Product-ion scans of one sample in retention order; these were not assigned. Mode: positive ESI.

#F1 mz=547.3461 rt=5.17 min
{"mz": [387.239, 529.344, 547.354, 359.237, 369.224, 545.344, 511.325, 171.102, 388.238, 530.347, 360.252, 545.276, 545.245, 371.272, 227.123, 133.084, 189.111, 193.088, 370.230, 526.991, 513.320, 405.248, 91.900, 487.317, 512.313, 163.117, 203.113, 273.085, 293.113, 101.063, 99.080, 309.215, 468.262, 494.316, 263.082, 420.934],
 "intensity": [1000, 936, 914, 723, 574, 365, 335, 330, 316, 240, 222, 206, 195, 191, 169, 156, 152, 152, 152, 149, 147, 144, 134, 127, 127, 125, 118, 113, 112, 110, 108, 108, 108, 108, 107, 107]}

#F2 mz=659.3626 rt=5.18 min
{"mz": [227.121, 471.255, 659.371, 623.346, 453.240, 435.247, 191.106, 283.150, 135.114, 397.211, 343.185, 624.346, 415.217, 349.167, 393.198, 472.262, 657.389, 417.232, 122.104, 409.006, 283.087, 228.131, 277.154, 362.206, 403.170, 641.337, 336.220, 291.150, 163.110, 266.148, 499.254, 279.051, 398.210, 489.267, 135.084, 418.230],
 "intensity": [1000, 931, 721, 706, 632, 569, 539, 520, 495, 480, 456, 456, 422, 412, 407, 407, 407, 402, 363, 363, 358, 343, 343, 338, 338, 338, 328, 319, 314, 314, 314, 309, 299, 279, 270, 270]}

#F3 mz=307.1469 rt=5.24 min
{"mz": [245.067, 263.087, 301.098, 227.055, 291.193, 279.232, 159.122, 171.100, 197.131, 291.155, 180.866, 175.143, 217.073, 249.058, 171.030, 288.195, 157.024, 189.115, 235.080, 204.869, 257.000, 291.342],
 "intensity": [1000, 790, 458, 336, 298, 286, 260, 260, 256, 210, 193, 185, 168, 164, 160, 160, 156, 139, 130, 118, 118, 46]}

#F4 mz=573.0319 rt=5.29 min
{"mz": [289.141, 227.127, 177.110, 571.033, 387.242, 557.332, 245.140, 573.035, 397.214, 169.026, 415.238, 369.223, 120.954, 359.243, 323.035, 231.120, 124.998, 343.012, 383.248, 173.132, 306.170, 173.098, 133.098, 198.159, 290.136, 419.024, 204.964, 556.352, 245.017, 163.119, 308.194, 98.984, 571.349, 107.089, 367.243, 89.057],
 "intensity": [1000, 575, 461, 432, 392, 361, 316, 292, 270, 254, 234, 229, 225, 212, 209, 207, 205, 198, 194, 183, 169, 163, 160, 158, 158, 158, 147, 147, 145, 143, 143, 140, 138, 136, 129, 127]}

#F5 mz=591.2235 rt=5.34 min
{"mz": [247.061, 203.104, 289.140, 248.062, 205.051, 137.061, 311.122, 306.166, 325.253, 189.088, 369.118, 555.308, 97.067, 327.150, 310.121, 292.894, 121.064, 231.175, 275.196, 279.199, 385.229, 118.090, 139.066, 259.183, 174.065, 122.097, 173.074, 291.154, 417.263, 221.077, 161.055, 187.073, 253.172, 337.241, 237.106, 399.221],
 "intensity": [1000, 964, 709, 641, 589, 577, 573, 371, 359, 355, 335, 335, 331, 327, 319, 306, 274, 274, 274, 270, 270, 258, 258, 250, 246, 238, 226, 226, 226, 218, 214, 210, 210, 210, 206, 206]}

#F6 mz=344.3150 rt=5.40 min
{"mz": [341.128, 308.295, 189.114, 309.297, 240.232, 278.286, 199.109, 326.319, 162.077, 117.093, 115.078, 155.109, 249.117, 242.180, 325.251, 265.224, 137.094, 311.256, 193.154, 307.279, 242.252, 278.258, 95.015, 190.956, 125.091, 243.252, 211.203, 307.223, 308.223, 326.208, 342.365, 325.866, 107.914],
 "intensity": [1000, 649, 495, 418, 381, 334, 288, 278, 258, 244, 237, 234, 211, 207, 207, 201, 184, 177, 167, 167, 161, 157, 151, 147, 144, 137, 134, 114, 110, 87, 57, 47, 37]}

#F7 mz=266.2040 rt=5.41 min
{"mz": [250.225, 165.129, 123.036, 169.088],
 "intensity": [1000, 873, 762, 698]}

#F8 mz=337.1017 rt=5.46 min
{"mz": [337.107, 335.214, 335.178, 321.253, 205.120, 283.091, 258.993, 92.058, 320.223, 165.097, 319.224, 253.163, 244.039, 199.149, 333.148, 227.138, 109.099, 278.004, 223.124, 335.119, 313.332, 287.281, 292.073, 233.068],
 "intensity": [1000, 372, 246, 170, 133, 131, 129, 126, 126, 124, 117, 110, 97, 94, 94, 92, 83, 80, 78, 51, 48, 46, 46, 41]}

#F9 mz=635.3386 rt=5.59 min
{"mz": [635.344, 249.109, 447.238, 409.217, 633.389, 475.221, 410.231, 633.341, 227.127, 597.342, 425.260, 584.331, 223.101, 229.251, 191.104, 237.075, 459.286, 176.117, 450.212, 250.110, 281.133, 125.081, 228.128, 274.031, 361.231, 475.290, 431.210, 109.104, 245.069, 368.131, 349.184, 621.942, 245.160, 246.115, 478.281, 294.142],
 "intensity": [1000, 284, 177, 154, 134, 121, 103, 86, 75, 70, 69, 69, 68, 66, 65, 65, 62, 59, 59, 53, 53, 50, 48, 48, 48, 48, 46, 45, 44, 44, 43, 43, 42, 42, 42, 40]}

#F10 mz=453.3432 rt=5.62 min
{"mz": [453.346, 327.202, 177.115, 259.226, 171.173, 133.088, 178.117, 239.139, 217.173, 331.213, 187.150, 215.210, 279.140, 89.062, 121.064, 421.256, 133.107, 257.039, 271.206, 93.072, 309.173, 140.045, 241.178, 336.213, 328.205, 247.064, 325.232, 351.229, 393.230, 423.166, 167.106, 175.141, 211.061, 301.109, 348.279, 382.009],
 "intensity": [1000, 415, 380, 311, 309, 303, 247, 247, 221, 189, 186, 181, 176, 168, 168, 165, 157, 157, 157, 152, 149, 144, 144, 138, 136, 133, 133, 133, 128, 125, 114, 114, 112, 109, 106, 106]}

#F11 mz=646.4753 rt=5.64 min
{"mz": [646.470, 133.084, 215.198, 123.112, 631.468, 630.447, 183.111, 171.176, 644.016, 222.134, 90.063, 195.124, 109.101, 644.451, 613.369, 334.247, 629.464, 283.169, 291.070, 461.271, 496.262, 251.070, 457.336, 265.171, 189.111, 250.106, 389.159, 603.428, 644.400, 259.226, 191.067, 265.156, 627.437, 640.493, 335.223, 345.241],
 "intensity": [1000, 135, 99, 90, 80, 73, 71, 70, 68, 67, 65, 64, 61, 61, 61, 59, 59, 56, 53, 52, 51, 49, 49, 48, 47, 47, 47, 47, 47, 46, 46, 46, 46, 44, 43, 43]}

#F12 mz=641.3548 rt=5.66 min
{"mz": [227.126, 453.247, 623.353, 397.232, 189.113, 415.228, 177.113, 639.339, 255.172, 454.243, 398.224, 181.124, 624.340, 188.157, 301.151, 249.096, 267.162, 125.060, 127.074, 559.364, 389.248, 638.381, 209.118, 176.796, 291.195, 331.182, 239.135, 383.299, 419.232, 625.396, 519.291, 243.110, 323.151, 360.114, 199.094, 285.152],
 "intensity": [1000, 604, 362, 274, 254, 195, 170, 167, 164, 162, 142, 140, 139, 137, 121, 115, 112, 109, 107, 106, 104, 104, 99, 94, 91, 88, 87, 87, 87, 87, 85, 83, 83, 83, 82, 82]}

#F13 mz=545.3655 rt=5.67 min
{"mz": [545.369, 383.255, 503.317, 543.322, 189.116, 229.068, 184.074, 195.114, 207.001, 324.207, 279.196, 529.299, 210.117, 233.079, 403.139, 177.111, 133.086, 153.090, 126.064, 221.164, 467.331, 190.094, 525.372, 509.368, 169.084, 289.105, 230.026, 542.411, 199.162, 319.190, 443.266, 489.344, 235.100, 258.146, 350.159, 436.308],
 "intensity": [1000, 128, 109, 99, 92, 88, 79, 73, 71, 71, 70, 70, 68, 67, 67, 64, 63, 63, 61, 61, 61, 59, 59, 58, 57, 56, 52, 52, 51, 51, 51, 51, 50, 50, 49, 49]}

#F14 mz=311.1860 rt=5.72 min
{"mz": [293.211, 295.232, 109.101, 183.138, 99.118, 86.103, 175.117, 277.246, 193.155, 85.104, 309.170, 153.127, 161.014, 105.072, 247.204, 291.220, 275.191, 271.132, 223.059, 249.181, 296.125, 296.688],
 "intensity": [1000, 357, 349, 262, 254, 246, 234, 214, 210, 206, 206, 198, 182, 163, 143, 139, 131, 127, 123, 119, 119, 67]}

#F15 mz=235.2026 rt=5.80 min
{"mz": [133.067, 177.165, 193.949, 123.118, 138.134, 163.144, 211.986, 86.102, 109.097, 95.084, 193.163, 107.082, 183.985, 217.185],
 "intensity": [1000, 937, 925, 875, 875, 687, 675, 638, 612, 537, 375, 300, 250, 162]}

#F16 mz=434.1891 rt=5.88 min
{"mz": [411.178, 331.215, 393.155, 279.180, 397.313, 117.051, 275.258, 287.180, 269.171, 285.177, 292.280, 413.169, 241.140, 355.211, 133.081, 432.342, 261.165, 332.216, 429.155, 386.121, 313.163, 387.162, 405.164, 412.024, 165.085, 266.055, 288.195, 412.173, 394.165, 416.320, 261.139, 337.245, 297.229, 398.300, 205.794],
 "intensity": [1000, 626, 353, 243, 227, 223, 217, 217, 210, 203, 200, 193, 187, 180, 177, 167, 163, 163, 163, 160, 137, 137, 133, 130, 123, 123, 123, 120, 117, 107, 100, 80, 73, 60, 40]}

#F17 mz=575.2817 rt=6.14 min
{"mz": [575.281, 495.388, 455.332, 496.397, 133.086, 265.106, 177.111, 327.202, 368.254, 227.132, 497.398, 301.277, 415.230, 87.050, 89.060, 213.221, 385.238, 221.146, 117.090, 245.136, 267.161, 489.246, 181.125, 281.151, 426.200, 555.349, 573.395, 181.093, 184.129, 240.088, 325.068, 573.340, 259.198, 399.189, 537.341, 193.043],
 "intensity": [1000, 184, 89, 58, 56, 54, 42, 38, 34, 28, 28, 24, 23, 22, 22, 21, 20, 20, 19, 18, 17, 16, 16, 16, 16, 16, 15, 15, 15, 15, 15, 15, 15, 15, 14, 14]}

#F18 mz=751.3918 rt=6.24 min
{"mz": [751.388, 631.436, 651.459, 650.454, 632.449, 671.498, 749.444, 649.452, 133.088, 652.463, 672.497, 177.114, 257.245, 647.413, 283.159, 331.186, 279.250, 370.246, 243.185, 255.234, 543.391, 523.306, 263.246, 320.205, 327.143, 306.299, 672.443, 213.227, 545.314, 635.389, 87.046, 717.447, 715.363, 539.412, 573.402, 714.438],
 "intensity": [1000, 105, 70, 46, 40, 37, 26, 20, 18, 17, 11, 10, 9, 8, 8, 7, 7, 7, 7, 7, 6, 6, 6, 6, 6, 6, 6, 6, 6, 6, 6, 6, 5, 5, 5, 5]}

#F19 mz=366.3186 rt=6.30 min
{"mz": [349.295, 195.119, 243.229, 350.299, 133.086, 189.116, 83.089, 196.126, 332.238, 347.187, 177.104, 364.249, 279.056, 146.917, 139.108, 189.216],
 "intensity": [1000, 319, 262, 217, 160, 159, 91, 88, 82, 75, 69, 66, 63, 49, 46, 21]}

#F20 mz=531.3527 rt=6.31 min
{"mz": [531.354, 371.237, 513.343, 529.352, 343.244, 387.234, 227.126, 369.223, 209.112, 514.347, 372.248, 370.222, 213.123, 201.152, 419.304, 373.236, 285.092, 89.063, 437.340, 169.113, 245.141, 248.215, 287.143, 529.319, 454.305, 318.982, 319.292, 313.199, 347.142, 479.258, 205.160, 137.132, 240.180, 433.345, 228.140, 397.239],
 "intensity": [1000, 553, 541, 450, 445, 302, 259, 176, 173, 173, 168, 149, 140, 139, 139, 134, 125, 119, 116, 114, 108, 102, 97, 94, 86, 85, 83, 79, 79, 79, 77, 76, 76, 76, 74, 74]}

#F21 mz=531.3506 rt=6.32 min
{"mz": [371.239, 227.123, 531.356, 513.342, 369.228, 387.239, 189.111, 245.136, 201.151, 207.092, 343.245, 511.375, 202.146, 529.303, 372.250, 417.285, 203.151, 343.264, 228.124, 401.208, 199.131, 515.322, 277.185, 529.822, 273.140, 127.106, 197.156, 442.199, 423.130, 528.414, 529.359, 171.091, 340.208, 346.260, 355.275, 493.260],
 "intensity": [1000, 984, 856, 813, 681, 637, 486, 442, 418, 354, 351, 347, 315, 311, 299, 295, 291, 291, 267, 263, 255, 255, 251, 239, 227, 223, 223, 223, 215, 207, 207, 203, 203, 191, 191, 191]}

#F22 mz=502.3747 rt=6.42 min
{"mz": [485.347, 502.378, 486.347, 291.227, 165.090, 359.209, 133.090, 177.112, 247.203, 159.067, 487.350, 415.182, 433.188, 209.117, 353.183, 101.074, 251.195, 178.115, 341.305, 417.262, 163.105, 201.160, 371.198, 120.092, 207.101, 422.355, 441.314, 494.054, 121.067, 271.217, 335.253, 127.147, 327.240, 162.072, 277.264, 361.262],
 "intensity": [1000, 955, 353, 205, 193, 189, 155, 147, 143, 94, 93, 91, 86, 82, 82, 78, 78, 74, 72, 69, 65, 63, 61, 60, 59, 57, 56, 56, 54, 54, 53, 52, 52, 50, 50, 47]}

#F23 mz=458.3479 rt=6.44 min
{"mz": [441.323, 458.342, 315.178, 377.323, 227.126, 442.324, 413.196, 133.088, 291.236, 378.328, 195.119, 247.206, 395.181, 229.123, 227.199, 111.046, 405.321, 134.084, 279.235, 292.230, 351.223, 456.358, 171.140, 253.116, 301.196, 315.224, 221.150, 120.964, 269.172, 438.346, 169.098, 271.147, 456.295, 283.254, 277.135, 401.204],
 "intensity": [1000, 738, 661, 645, 320, 313, 309, 306, 255, 255, 248, 214, 172, 160, 155, 153, 148, 141, 139, 135, 135, 130, 128, 121, 111, 111, 107, 97, 97, 97, 95, 93, 86, 77, 72, 67]}

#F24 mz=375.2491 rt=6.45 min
{"mz": [375.250, 373.348, 123.103, 198.046, 99.042, 276.107, 316.218, 227.128, 261.150, 341.205, 249.109, 355.284, 281.242, 373.228, 280.874],
 "intensity": [1000, 196, 110, 101, 82, 66, 62, 60, 51, 50, 41, 35, 32, 32, 13]}

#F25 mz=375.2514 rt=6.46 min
{"mz": [375.249, 99.120, 263.077, 216.100, 97.069, 163.023, 319.219, 102.052, 245.066, 367.232, 328.142, 124.997, 319.185, 225.169, 372.146],
 "intensity": [1000, 154, 116, 109, 96, 96, 76, 73, 73, 67, 56, 51, 51, 42, 33]}

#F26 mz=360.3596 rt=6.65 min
{"mz": [360.357, 268.301, 107.076, 177.111, 269.302, 237.183, 121.071, 311.351, 358.309, 222.229, 216.180, 127.022],
 "intensity": [1000, 324, 107, 82, 79, 70, 66, 63, 59, 51, 50, 12]}

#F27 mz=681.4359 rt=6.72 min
{"mz": [283.262, 681.432, 177.111, 184.074, 133.087, 284.259, 89.062, 221.143, 117.088, 245.137, 679.425, 679.483, 377.203, 131.071, 239.145, 190.113, 309.183, 219.119, 183.921, 425.305, 87.044, 283.174, 188.108, 439.269, 123.126, 166.087, 223.132, 289.174, 304.144, 355.224, 519.327, 573.347, 341.087, 493.337, 132.102, 221.235],
 "intensity": [1000, 757, 289, 258, 236, 221, 131, 115, 103, 89, 86, 74, 73, 68, 57, 50, 50, 49, 49, 44, 44, 44, 43, 41, 40, 40, 38, 38, 38, 38, 38, 37, 37, 36, 35, 35]}

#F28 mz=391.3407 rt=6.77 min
{"mz": [391.337, 195.120, 133.083, 149.018, 286.003, 329.301, 177.113, 333.300, 219.162, 287.157, 337.292, 97.099, 165.086, 355.283, 103.041, 377.329, 373.300, 303.222, 329.767],
 "intensity": [1000, 547, 343, 230, 204, 204, 186, 186, 173, 164, 154, 151, 129, 113, 104, 104, 101, 91, 63]}

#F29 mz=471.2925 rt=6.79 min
{"mz": [391.339, 195.119, 392.342, 133.084, 291.198, 107.073, 431.393, 352.190, 285.283, 338.290, 311.301, 281.172, 436.324, 89.062, 468.292, 454.377, 364.214, 189.019, 201.161, 453.332, 217.158, 250.070, 257.112, 251.130, 177.109, 344.287, 395.369, 409.186, 426.304, 452.389, 245.104, 343.186, 198.119, 396.350, 289.173, 368.348],
 "intensity": [1000, 421, 308, 141, 92, 89, 82, 77, 76, 75, 73, 72, 70, 64, 62, 59, 57, 56, 56, 54, 50, 50, 50, 49, 48, 44, 44, 43, 43, 43, 41, 41, 40, 40, 38, 38]}

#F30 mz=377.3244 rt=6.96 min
{"mz": [195.123, 133.085, 358.293, 89.062, 255.230, 174.136, 127.146, 357.303, 245.106, 91.070, 183.205, 358.330, 179.185, 221.184, 271.256, 256.222, 108.938],
 "intensity": [1000, 967, 608, 600, 525, 442, 408, 375, 342, 325, 325, 283, 275, 275, 267, 192, 167]}

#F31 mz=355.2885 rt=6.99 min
{"mz": [331.301, 313.296, 332.300, 152.020, 121.069, 141.126, 304.269, 349.321, 336.299, 143.092, 182.154, 202.163, 131.089, 233.224, 294.273, 113.079, 245.222, 151.145, 256.137, 353.268, 251.199, 333.310, 273.065, 331.826, 149.094, 353.239],
 "intensity": [1000, 445, 315, 184, 153, 153, 148, 146, 141, 133, 133, 130, 128, 123, 120, 113, 110, 105, 100, 92, 90, 90, 74, 74, 69, 61]}

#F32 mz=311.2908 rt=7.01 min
{"mz": [275.266, 181.164, 116.004, 189.079, 213.182, 301.201, 115.074, 293.281, 267.268, 291.273],
 "intensity": [1000, 933, 689, 689, 649, 568, 527, 527, 514, 514]}

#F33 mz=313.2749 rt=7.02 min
{"mz": [311.256, 140.147, 149.056, 109.106, 168.038, 277.263, 181.154, 295.261, 125.084, 96.089, 207.207, 169.195, 171.111, 258.251, 230.083, 269.197, 145.100, 303.941, 149.135],
 "intensity": [1000, 379, 359, 350, 325, 325, 296, 271, 256, 251, 246, 231, 207, 207, 192, 172, 128, 89, 84]}

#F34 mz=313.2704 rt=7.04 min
{"mz": [313.275, 155.072, 139.110, 311.292, 99.080, 239.247, 297.267, 240.237, 293.200, 256.276, 258.981, 311.256],
 "intensity": [1000, 93, 78, 72, 70, 67, 61, 54, 47, 43, 26, 26]}

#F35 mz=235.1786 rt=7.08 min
{"mz": [235.178, 86.097, 219.213, 195.091, 122.966],
 "intensity": [1000, 466, 385, 118, 37]}

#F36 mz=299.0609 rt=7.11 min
{"mz": [299.058, 266.997, 284.017, 256.261, 225.041, 249.003, 282.219, 285.015, 267.988, 283.041, 176.094, 249.986, 188.973, 266.027, 258.828, 268.186, 259.745],
 "intensity": [1000, 246, 242, 236, 203, 128, 124, 116, 112, 110, 94, 83, 77, 77, 49, 39, 30]}

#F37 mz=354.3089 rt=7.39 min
{"mz": [331.302, 313.289, 332.315, 333.301, 117.067, 147.083, 129.079, 207.177, 96.090, 151.106, 262.106, 97.097, 187.143, 235.252, 253.233, 294.284, 335.292, 349.314, 337.300, 113.076, 153.168, 295.282, 336.336, 333.871],
 "intensity": [1000, 480, 402, 189, 183, 156, 128, 106, 104, 95, 88, 76, 69, 66, 63, 63, 61, 60, 58, 52, 52, 38, 36, 30]}

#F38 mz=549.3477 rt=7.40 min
{"mz": [409.198, 265.079, 185.109, 547.358, 410.186, 283.259, 247.066, 546.390, 547.463, 199.145, 176.133, 311.280, 506.428, 375.279, 243.054, 266.250, 271.149, 91.055, 509.347, 179.134, 221.131, 263.088, 313.294, 405.221, 369.923, 293.164, 508.364, 295.112, 393.291, 547.509, 355.253, 461.311, 546.337, 462.293, 146.997],
 "intensity": [1000, 511, 351, 264, 254, 176, 173, 173, 164, 157, 152, 147, 142, 135, 133, 126, 121, 119, 119, 114, 107, 100, 97, 93, 83, 81, 81, 71, 66, 64, 59, 45, 40, 38, 26]}

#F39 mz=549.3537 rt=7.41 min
{"mz": [549.351, 409.197, 283.257, 185.111, 265.076, 311.294, 177.117, 266.081, 410.194, 140.994, 405.234, 99.043, 290.155, 312.297, 265.155, 126.022, 97.069, 293.137, 547.436, 191.013, 442.372, 509.322, 228.130, 274.253, 297.244, 547.482, 235.137, 193.115, 193.147, 311.114, 540.644, 537.435, 462.303, 221.138, 492.307, 133.083],
 "intensity": [1000, 443, 169, 110, 104, 89, 76, 74, 54, 51, 48, 43, 43, 43, 42, 40, 38, 37, 37, 35, 34, 34, 33, 33, 32, 29, 29, 28, 28, 28, 28, 27, 27, 26, 25, 24]}

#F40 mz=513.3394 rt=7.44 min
{"mz": [513.340, 275.108, 277.112, 271.122, 455.337, 189.160, 293.204, 89.061, 223.137, 494.398, 511.454, 367.367, 127.148, 332.218, 195.105, 239.233, 281.232, 511.378, 473.344, 493.399, 268.267, 285.242, 171.116, 312.280, 217.122, 510.456, 319.190, 311.282, 495.374, 484.200, 196.149, 369.154, 311.301, 221.161, 452.313, 231.081],
 "intensity": [1000, 285, 61, 54, 54, 51, 49, 46, 44, 44, 44, 43, 41, 41, 41, 41, 41, 41, 39, 36, 34, 34, 33, 33, 32, 32, 32, 31, 31, 28, 28, 28, 27, 25, 25, 23]}

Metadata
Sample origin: Homo sapiens
MS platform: maXis
Preparation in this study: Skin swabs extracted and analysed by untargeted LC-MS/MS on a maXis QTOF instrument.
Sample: clinical group: psoriasis; material: skin swab
Study: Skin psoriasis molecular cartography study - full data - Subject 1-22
